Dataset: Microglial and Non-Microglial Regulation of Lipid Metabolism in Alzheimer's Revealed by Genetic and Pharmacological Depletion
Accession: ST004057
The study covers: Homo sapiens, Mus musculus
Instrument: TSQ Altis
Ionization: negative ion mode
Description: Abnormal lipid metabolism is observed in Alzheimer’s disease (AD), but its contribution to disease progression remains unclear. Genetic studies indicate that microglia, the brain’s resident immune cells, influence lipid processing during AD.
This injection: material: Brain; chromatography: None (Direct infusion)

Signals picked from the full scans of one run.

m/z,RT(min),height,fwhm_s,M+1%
995.8,0.19,4.6e4,7,-
976.3,0.19,4.5e4,14,-
988.3,0.19,4.3e4,7,76
916.7,0.19,4.2e4,5,-
946.5,0.19,3.4e4,5,94
600.9,0.20,9.9e4,5,-
907.5,0.20,8.0e4,3,-
868.5,0.20,7.2e4,18,-
771.3,0.20,6.9e4,7,-
720.0,0.20,6.9e4,7,-
721.4,0.20,6.8e4,14,-
626.3,0.20,6.4e4,5,-
787.4,0.20,6.0e4,6,-
712.5,0.20,5.9e4,8,-
906.5,0.20,5.2e4,21,-
873.1,0.20,4.9e4,3,-
912.4,0.20,4.9e4,23,-
853.1,0.20,4.6e4,6,-
851.3,0.20,4.0e4,9,-
867.0,0.20,3.8e4,6,-
635.5,0.20,3.8e4,5,-
682.2,0.20,3.6e4,11,-
611.4,0.20,3.5e4,6,-
754.5,0.21,2.8e5,29,44
822.6,0.21,1.7e5,3,-
758.6,0.21,1.3e5,14,54
689.5,0.21,9.4e4,15,-
888.5,0.21,9.3e4,10,-
672.4,0.21,8.2e4,14,-
628.4,0.21,7.5e4,6,-
690.9,0.21,6.1e4,10,-
683.1,0.21,5.7e4,6,-
828.7,0.21,5.6e4,7,-
725.8,0.21,5.5e4,6,-
640.2,0.21,5.4e4,9,-
637.4,0.21,4.8e4,18,-
654.1,0.21,4.5e4,10,-
698.8,0.21,4.3e4,12,-
604.4,0.21,4.2e4,14,-
934.4,0.21,4.2e4,8,-
996.4,0.21,3.6e4,19,-
895.9,0.21,3.4e4,8,-
966.7,0.21,2.9e4,4,-
976.9,0.21,1.8e4,7,-
804.5,0.23,1.1e5,14,-
689.3,0.23,1.1e5,6,-
717.4,0.23,1.0e5,5,-
808.2,0.23,1.0e5,6,-
864.6,0.23,8.3e4,33,-
757.4,0.23,8.3e4,15,-
714.4,0.23,7.7e4,19,-
711.1,0.23,6.4e4,6,-
737.4,0.23,6.3e4,14,-
682.5,0.23,6.1e4,15,-
674.2,0.23,6.0e4,14,-
615.1,0.23,5.9e4,14,-
652.2,0.23,5.3e4,15,-
651.7,0.23,5.3e4,9,-
876.9,0.23,5.1e4,4,-
827.9,0.23,4.9e4,10,-
930.9,0.23,4.8e4,8,-
852.2,0.23,4.7e4,7,-
932.4,0.23,4.7e4,18,91
997.0,0.23,4.3e4,11,76
860.2,0.23,4.1e4,4,-
938.4,0.23,4.1e4,10,-
895.1,0.23,3.4e4,7,-
953.4,0.23,3.1e4,8,-
930.1,0.23,2.7e4,6,-
658.5,0.24,9.1e4,19,-
741.5,0.24,8.9e4,20,-
659.4,0.24,8.4e4,33,-
823.1,0.24,7.8e4,7,-
655.0,0.24,6.8e4,15,-
622.2,0.24,6.7e4,18,-
699.4,0.24,6.3e4,13,-
639.3,0.24,6.2e4,6,-
801.9,0.24,6.2e4,8,-
646.5,0.24,5.8e4,10,-
601.6,0.24,5.7e4,9,-
862.0,0.24,5.7e4,9,-
609.2,0.24,5.1e4,14,-
615.6,0.24,4.5e4,6,-
969.7,0.24,3.8e4,16,-
983.8,0.24,3.7e4,4,83
956.0,0.24,2.6e4,12,-
783.6,0.25,1.5e5,29,-
865.5,0.25,1.0e5,14,-
631.0,0.25,6.9e4,13,-
651.0,0.25,6.6e4,24,-
660.7,0.25,6.0e4,6,-
714.8,0.25,5.9e4,8,-
629.0,0.25,5.7e4,10,-
603.4,0.25,5.5e4,24,-
624.8,0.25,5.0e4,24,-
710.3,0.27,1.2e5,6,-
787.0,0.27,9.7e4,5,-
781.6,0.27,8.9e4,7,-
644.0,0.27,6.9e4,8,-
735.4,0.27,6.8e4,14,-
